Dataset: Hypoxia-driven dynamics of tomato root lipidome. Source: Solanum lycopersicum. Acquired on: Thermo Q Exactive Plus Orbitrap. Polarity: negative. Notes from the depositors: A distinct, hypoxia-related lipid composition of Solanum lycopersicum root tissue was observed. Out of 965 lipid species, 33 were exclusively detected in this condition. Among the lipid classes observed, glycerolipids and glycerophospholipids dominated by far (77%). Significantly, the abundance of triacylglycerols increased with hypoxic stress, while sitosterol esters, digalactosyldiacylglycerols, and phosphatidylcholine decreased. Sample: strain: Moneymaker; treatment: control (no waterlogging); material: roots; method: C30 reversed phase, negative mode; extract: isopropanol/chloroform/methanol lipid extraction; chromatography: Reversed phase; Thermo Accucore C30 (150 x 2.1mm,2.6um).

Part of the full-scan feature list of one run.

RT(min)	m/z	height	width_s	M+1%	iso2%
26.05	112.945	2.0e5	7	-	-
26.06	146.922	1.0e5	10	-	-
26.07	134.893	5.5e5	11	-	-
26.07	113.024	2.0e5	4	-	-
26.09	112.981	1.7e5	3	-	-
26.09	239.059	1.2e5	6	-	-
26.09	313.078	7.1e4	4	28	-
26.12	209.849	2.0e5	25	-	-
26.14	206.850	1.7e5	26	-	-
26.14	211.850	9.7e4	24	-	-
26.14	214.846	9.3e4	24	-	-
26.14	196.878	6.9e4	14	-	-
26.19	505.426	8.5e4	19	-	-
26.19	146.965	7.4e4	12	-	-
26.21	112.945	2.0e5	5	-	-
26.22	927.730	1.4e5	9	65	22
26.22	158.990	9.2e4	6	-	-
26.25	112.980	2.3e5	24	-	-
26.25	695.635	1.0e5	6	39	15
26.25	330.857	1.0e5	28	11	58
26.31	915.729	1.4e5	5	62	31
26.34	239.059	1.1e5	5	-	-
26.34	313.078	8.5e4	4	-	-
26.34	335.856	8.2e4	29	-	-
26.37	112.946	2.0e5	12	-	-
26.37	259.900	7.4e4	30	-	-
26.39	336.855	1.6e5	28	16	-
26.41	134.893	4.9e5	7	-	-
26.41	112.980	2.3e5	30	-	-
26.41	333.856	1.2e5	29	-	-
26.41	158.990	1.1e5	43	-	-
26.41	100.945	6.7e4	16	-	-
26.42	112.945	1.8e5	14	-	-
26.43	280.898	2.8e5	13	11	-
26.43	234.923	7.0e4	14	-	-
26.48	146.922	1.1e5	31	-	-
26.48	195.024	1.1e5	11	-	-
26.48	927.729	8.5e4	5	83	-
26.48	129.974	7.0e4	12	-	-
26.51	235.085	8.8e4	293	-	-
26.52	799.697	1.4e5	6	57	27
26.54	134.893	2.7e5	6	-	-
26.54	165.836	1.7e5	10	-	-
26.54	187.888	1.1e5	18	-	-
26.54	184.889	1.1e5	11	18	-
26.54	241.856	1.0e5	13	-	-
26.54	192.856	8.3e4	12	-	-
26.54	168.835	8.0e4	11	-	-
26.55	180.972	5.2e5	10	4	-
26.55	219.878	4.0e5	14	-	-
26.55	216.879	3.8e5	14	-	-
26.55	224.880	2.6e5	17	-	-
26.55	239.059	2.6e5	5	-	-
26.55	221.878	2.5e5	12	-	-
26.55	313.079	1.9e5	5	19	-
26.55	154.972	1.7e5	11	-	-
26.55	163.839	1.7e5	10	-	-
26.55	165.040	1.4e5	5	-	-
26.55	293.049	1.4e5	10	-	-
26.55	146.965	1.3e5	12	-	-
26.55	170.832	1.2e5	12	-	-
26.55	190.858	1.2e5	12	-	-
26.55	264.934	1.0e5	11	-	-
26.55	144.027	7.8e4	11	-	-
26.55	359.084	7.0e4	5	-	-
26.55	243.853	6.9e4	12	-	-
26.55	164.894	6.4e4	13	-	-
26.55	285.065	6.2e4	5	-	-
26.64	683.635	4.2e5	6	56	14
26.67	915.730	3.5e5	4	55	19
26.67	113.023	2.4e5	13	-	-
26.67	112.981	2.1e5	25	-	-
26.67	505.426	7.4e4	12	32	-
26.70	112.980	2.4e5	20	-	-
26.70	112.946	1.9e5	7	-	-
26.72	335.856	8.4e4	23	-	-
26.73	134.893	5.8e5	16	-	-
26.73	112.945	1.7e5	8	-	-
26.76	116.919	3.3e5	11	-	-
26.76	239.059	1.0e5	6	-	-
26.76	313.078	8.1e4	5	-	-
26.76	929.745	7.3e4	5	-	-
26.77	280.898	2.8e5	8	-	-
26.77	146.922	8.8e4	6	-	-
26.80	146.965	1.2e5	7	-	-
26.80	163.839	7.1e4	7	-	-
26.85	112.946	2.1e5	11	-	-
26.88	941.745	2.9e5	5	65	25
26.88	112.945	2.3e5	5	-	-
26.88	143.034	6.8e4	624	-	-
26.89	929.745	1.1e5	5	64	-
26.91	145.086	8.8e4	976	-	-
26.91	239.059	1.1e5	5	-	-
26.93	313.079	8.3e4	4	-	-
26.93	431.087	6.6e4	10	-	-
26.95	338.858	7.3e4	14	-	-
26.96	134.893	4.6e5	4	-	-
26.96	116.919	3.8e5	30	-	-
26.96	142.928	1.5e5	59	-	-
26.96	330.857	9.5e4	22	10	69
26.98	113.023	2.6e5	12	-	-
27.00	112.981	2.2e5	23	-	-
27.00	113.022	1.4e5	14	-	-
27.02	955.760	3.9e5	7	64	21
27.04	146.922	8.3e4	19	-	-
27.06	218.877	2.5e5	22	-	-
27.06	154.972	2.5e5	22	-	-
27.06	190.887	1.9e5	11	-	-
27.06	929.745	1.5e5	5	60	27
27.06	313.079	1.4e5	7	-	-
27.06	293.049	1.3e5	7	-	-
27.06	264.934	1.3e5	5	-	-
27.06	163.839	1.2e5	8	-	-
27.06	144.027	1.1e5	7	-	-
27.06	188.887	1.1e5	30	-	-
27.06	165.040	1.0e5	7	-	-
27.06	129.974	9.4e4	10	-	-
27.06	165.836	8.9e4	8	-	-
27.06	189.888	7.3e4	23	-	-
27.09	239.059	1.8e5	7	-	-
27.13	943.760	4.0e5	5	61	22
27.20	112.980	2.4e5	14	-	-
27.20	112.980	2.2e5	14	-	-
27.22	158.990	1.0e5	41	-	-
27.24	955.760	2.3e5	7	66	27
27.24	313.078	7.8e4	7	-	-
27.27	280.898	4.5e5	22	-	-
27.27	249.964	3.4e5	11	-	-
27.27	112.944	1.4e5	10	-	-
27.27	146.922	8.8e4	17	-	-
27.27	144.027	7.7e4	10	-	-
27.27	281.898	6.2e4	12	-	-
27.29	384.935	1.9e5	14	-	-
27.29	243.853	1.1e5	22	-	-
27.32	711.666	3.6e5	8	59	14
27.38	113.022	1.2e5	7	-	-
27.41	943.760	3.2e5	4	62	26
27.46	957.776	2.0e5	6	71	20
27.54	163.839	9.5e4	13	-	-
27.54	146.922	7.9e4	23	-	-
27.57	969.776	2.4e5	6	65	20
27.64	113.023	2.1e5	5	-	-
27.67	226.963	6.4e4	111	-	-
27.70	116.919	3.9e5	68	-	-
27.70	154.972	3.2e5	127	-	-
27.70	983.792	1.1e5	8	77	28
27.70	264.934	9.0e4	8	-	-
27.75	113.022	2.0e5	9	-	-
27.76	112.980	2.2e5	31	-	-
27.78	971.792	3.1e5	5	66	27
27.78	112.946	2.0e5	16	-	-
27.83	100.932	5.7e5	5	-	-
27.83	112.980	2.3e5	29	-	-
27.83	397.889	9.8e4	134	-	-
27.86	113.023	2.4e5	7	-	-
27.88	739.697	3.2e5	6	58	17
27.91	134.893	4.7e5	10	-	-
27.93	113.023	2.4e5	4	-	-
27.95	103.039	1.8e5	245	-	-
27.96	112.944	1.7e5	12	-	-
27.96	128.034	7.3e4	625	-	-
27.98	997.808	9.6e4	6	70	-
28.01	112.980	2.0e5	32	-	-
28.02	113.023	2.3e5	8	-	-
28.07	134.893	4.6e5	19	-	-
28.07	985.807	7.1e4	6	-	-
28.10	112.945	2.1e5	19	-	-
28.12	753.713	3.8e5	6	51	17
28.19	113.022	1.7e5	8	-	-
28.19	186.887	6.5e4	72	-	-
28.22	219.878	3.8e5	67	-	-
28.22	213.910	2.7e5	186	-	-
28.22	224.880	2.3e5	65	-	-
28.22	210.916	1.4e5	186	-	-
28.22	264.934	1.1e5	42	-	-
28.22	184.889	1.1e5	68	-	-
28.22	187.888	1.0e5	93	-	-
28.22	129.974	9.7e4	18	-	-
28.22	214.909	8.1e4	147	-	-
28.22	192.889	7.7e4	22	-	-
28.25	280.898	4.7e5	67	-	-
28.25	180.972	4.6e5	15	4	-
28.25	170.832	2.0e5	15	-	-
28.25	168.835	1.4e5	17	-	-
28.25	293.049	1.3e5	11	-	-
28.25	243.953	1.2e5	67	-	-
28.25	196.878	8.6e4	134	-	-
28.33	112.980	2.1e5	28	-	-
28.35	767.728	1.4e5	9	46	-
28.40	112.980	2.2e5	23	-	-
28.45	113.023	2.2e5	17	-	-
28.47	319.873	2.6e5	139	-	-
28.50	321.870	9.0e4	132	-	-
28.52	134.893	4.9e5	18	-	-
28.52	112.945	2.0e5	15	-	-
28.52	248.849	1.2e5	134	-	-
28.52	246.852	1.0e5	147	-	-
28.55	145.049	2.4e5	296	-	-
28.55	520.910	8.5e4	73	-	-
28.55	250.847	7.2e4	125	-	-
28.58	207.050	9.7e4	8	-	-
28.58	781.744	8.5e4	5	-	-
28.58	127.039	7.1e4	526	-	-
28.63	302.954	7.4e4	69	-	-
28.63	236.921	6.4e4	93	-	-
28.66	285.031	1.3e5	186	-	-
28.66	172.829	1.1e5	34	-	-
28.66	175.980	8.1e4	37	-	-
28.68	272.019	1.4e5	171	-	-
28.75	227.981	2.7e5	656	-	-
28.77	113.023	1.8e5	9	-	-
28.77	268.876	9.6e4	92	-	-
28.79	146.965	2.8e5	33	-	-
28.79	795.760	2.3e5	6	56	-
28.79	243.853	2.1e5	85	-	-
28.79	165.836	2.0e5	12	-	-
28.79	163.839	2.0e5	22	-	-
28.79	190.858	1.6e5	46	-	-
28.79	170.943	1.3e5	22	-	-
28.79	192.856	1.0e5	45	-	-
28.82	241.856	3.1e5	95	-	-
28.82	113.023	2.0e5	13	-	-
28.82	144.027	1.2e5	53	-	-
28.85	195.024	2.1e5	126	-	-
28.85	234.923	2.1e5	100	-	-
28.85	317.006	1.7e5	634	-	-
28.87	455.847	7.9e4	85	-	-
28.95	112.946	1.9e5	10	-	-
29.01	112.980	2.0e5	33	-	-
29.03	112.945	2.0e5	17	-	-
29.05	348.886	1.3e5	109	-	-
29.07	212.845	6.5e4	12	-	-
29.10	113.023	2.3e5	14	-	-
29.12	228.905	3.1e5	693	-	-
29.12	112.981	1.7e5	11	-	-
29.24	112.946	1.7e5	6	-	-
29.26	112.980	2.3e5	27	-	-
29.26	113.023	2.0e5	7	-	-
29.26	137.023	8.5e4	280	-	-
29.26	431.087	6.4e4	139	-	-
29.28	100.932	5.3e5	16	-	-
29.30	113.023	2.4e5	4	-	-
29.30	138.018	1.9e5	218	-	-
29.30	112.945	1.8e5	5	-	-
29.32	136.890	2.2e5	280	-	-
29.44	112.980	2.0e5	19	-	-
29.44	433.369	1.1e5	188	-	-
29.46	113.023	2.2e5	19	-	-
29.51	851.822	1.2e5	4	-	-
29.56	113.024	1.8e5	15	-	-
29.62	135.893	8.2e4	230	-	-
29.62	252.877	6.6e4	356	-	-
29.71	100.932	5.3e5	28	-	-
29.71	286.865	2.5e5	550	-	-
29.71	121.028	1.7e5	451	-	-
29.71	258.876	9.2e4	361	-	-
29.71	150.888	8.5e4	235	-	-
29.71	332.855	8.4e4	162	-	-
29.74	112.946	1.9e5	8	-	-
29.79	138.018	1.7e5	13	-	-
29.81	113.023	2.2e5	9	-	-
29.81	112.980	2.2e5	57	-	-
29.83	112.944	1.4e5	10	-	-
29.90	113.024	1.8e5	9	-	-
29.93	174.860	1.5e5	140	-	-
30.07	214.846	3.6e5	151	-	-
30.07	182.861	9.7e4	113	-	-
30.15	216.848	1.5e5	142	-	-
30.18	211.850	3.6e5	130	-	-
30.18	292.868	2.6e5	608	-	-
30.18	121.028	1.7e5	506	-	-
30.20	214.851	4.5e5	162	-	-
30.23	180.859	2.2e5	133	-	-
30.23	213.846	1.4e5	118	-	-
30.23	176.858	1.1e5	101	-	-
30.23	211.846	1.1e5	106	-	-
30.23	179.859	8.5e4	132	-	-
30.25	178.858	1.6e5	136	-	-
30.25	165.018	7.2e4	194	-	-
30.32	138.018	1.8e5	96	-	-
30.37	112.946	1.8e5	22	-	-
30.39	179.840	1.2e5	81	-	-
30.39	181.837	1.2e5	93	-	-
30.42	241.758	1.1e5	69	-	-
30.46	112.980	2.2e5	42	-	-
30.48	177.859	1.5e5	139	-	-
30.51	299.919	1.4e5	273	-	-
30.51	113.024	1.3e5	7	-	-
30.51	182.856	7.3e4	130	-	-
30.53	243.755	6.3e4	77	-	-
30.59	160.841	6.9e4	79	-	-
30.61	193.815	9.2e4	80	-	-
30.66	321.814	2.0e5	104	-	-
30.68	113.023	2.4e5	35	-	-
30.71	319.817	2.2e5	106	-	-
30.71	201.801	2.0e5	88	-	-
30.72	334.855	1.2e5	218	-	-
30.72	330.857	1.1e5	218	15	-
30.72	323.811	7.7e4	93	-	-
30.75	112.980	2.4e5	40	-	-
30.75	122.023	8.7e4	682	-	-
30.78	336.855	1.9e5	252	-	-
30.78	112.945	1.9e5	19	-	-
30.82	116.919	3.7e5	327	-	-
30.82	275.824	2.3e5	129	-	-
30.82	273.827	2.3e5	146	-	-
30.82	333.856	1.2e5	237	-	-
30.82	335.856	9.2e4	220	-	-
30.82	338.858	8.7e4	175	-	-
30.85	194.081	1.9e5	852	-	-
30.85	277.821	8.0e4	103	-	-
30.88	117.935	4.2e5	264	-	-
30.88	137.023	8.4e4	462	-	-
30.90	112.946	1.8e5	16	-	-
30.90	232.986	1.3e5	301	-	-
30.97	112.980	2.2e5	43	-	-
31.21	113.024	2.0e5	14	-	-
31.22	112.980	1.9e5	25	-	-
31.24	113.023	2.3e5	8	-	-
31.29	284.867	3.9e5	610	-	-
31.29	289.866	2.6e5	611	-	-
31.34	112.945	2.0e5	16	-	-
31.34	255.876	6.3e4	276	-	-
31.48	103.039	1.8e5	155	-	-
31.52	112.980	2.1e5	32	-	-
31.55	212.845	7.9e4	12	-	-
31.58	134.893	5.8e5	24	-	-
31.67	112.981	2.1e5	6	-	-
31.67	112.946	1.9e5	22	-	-
31.67	113.022	1.3e5	10	-	-
31.69	287.866	4.3e5	613	-	-
31.71	256.875	6.6e4	315	-	-
31.84	117.935	3.5e5	9	-	-
31.84	113.023	2.5e5	17	-	-
31.86	212.845	8.4e4	7	-	-
31.90	368.961	6.3e4	408	-	-
31.92	112.980	2.4e5	27	-	-
31.92	119.106	1.0e5	657	-	-
31.92	137.034	7.4e4	643	-	-
31.92	323.047	6.7e4	501	-	-
31.95	100.945	1.2e5	244	-	-
31.97	134.893	5.4e5	14	-	-
31.97	113.024	1.6e5	8	-	-
32.00	288.865	4.2e5	614	-	-
32.03	113.023	2.3e5	9	-	-
32.15	113.024	1.9e5	5	-	-
32.15	112.946	1.7e5	5	-	-
32.22	112.945	2.1e5	10	-	-
32.34	113.022	2.4e5	13	-	-
32.38	112.980	2.4e5	36	-	-
32.40	134.893	5.1e5	25	-	-
32.42	212.845	6.4e4	10	-	-
32.50	112.980	2.5e5	23	-	-
32.57	134.893	5.1e5	16	-	-
32.57	112.945	2.2e5	21	-	-
32.62	300.067	1.0e5	484	-	-
32.68	113.023	2.6e5	19	-	-
32.73	112.946	2.1e5	10	-	-
32.77	112.980	2.6e5	24	-	-
32.77	113.024	1.8e5	6	-	-
32.79	114.988	1.8e5	588	-	-
32.81	112.944	1.7e5	4	-	-
32.92	103.039	1.7e5	13	-	-
32.96	112.944	1.7e5	3	-	-
32.99	138.018	1.7e5	122	-	-
33.09	112.980	2.5e5	39	-	-
33.13	112.944	1.3e5	6	-	-
33.14	113.023	2.5e5	9	-	-
33.14	103.039	1.6e5	22	-	-
33.33	112.946	1.9e5	4	-	-
33.33	113.024	1.7e5	3	-	-
33.35	112.980	2.3e5	13	-	-
33.47	100.932	5.6e5	9	-	-
33.47	112.981	2.4e5	13	-	-
33.48	112.945	2.3e5	36	-	-
33.50	113.022	1.2e5	5	-	-
33.52	103.039	1.8e5	40	-	-
33.56	113.023	2.7e5	12	-	-
33.61	100.932	5.5e5	12	-	-
33.67	112.945	2.2e5	8	-	-
33.68	112.980	2.4e5	25	-	-
33.75	112.980	2.3e5	19	-	-
33.79	113.023	2.6e5	6	-	-
33.85	112.946	2.3e5	18	-	-
33.94	145.049	2.2e5	60	-	-
33.94	101.932	6.9e4	12	-	-
33.97	113.023	2.6e5	7	-	-
34.00	112.945	2.2e5	10	-	-
34.04	100.932	5.4e5	8	-	-
34.09	112.980	2.6e5	14	-	-
34.13	112.944	1.9e5	9	-	-
34.13	103.039	1.7e5	14	-	-
34.15	100.932	5.5e5	10	-	-
34.15	113.023	2.7e5	6	-	-
34.18	101.932	8.9e4	212	-	-
34.22	112.980	2.6e5	14	-	-
34.26	112.980	2.5e5	12	-	-
34.30	103.039	1.9e5	74	-	-
34.33	138.018	1.8e5	199	-	-
34.39	113.023	2.4e5	7	-	-
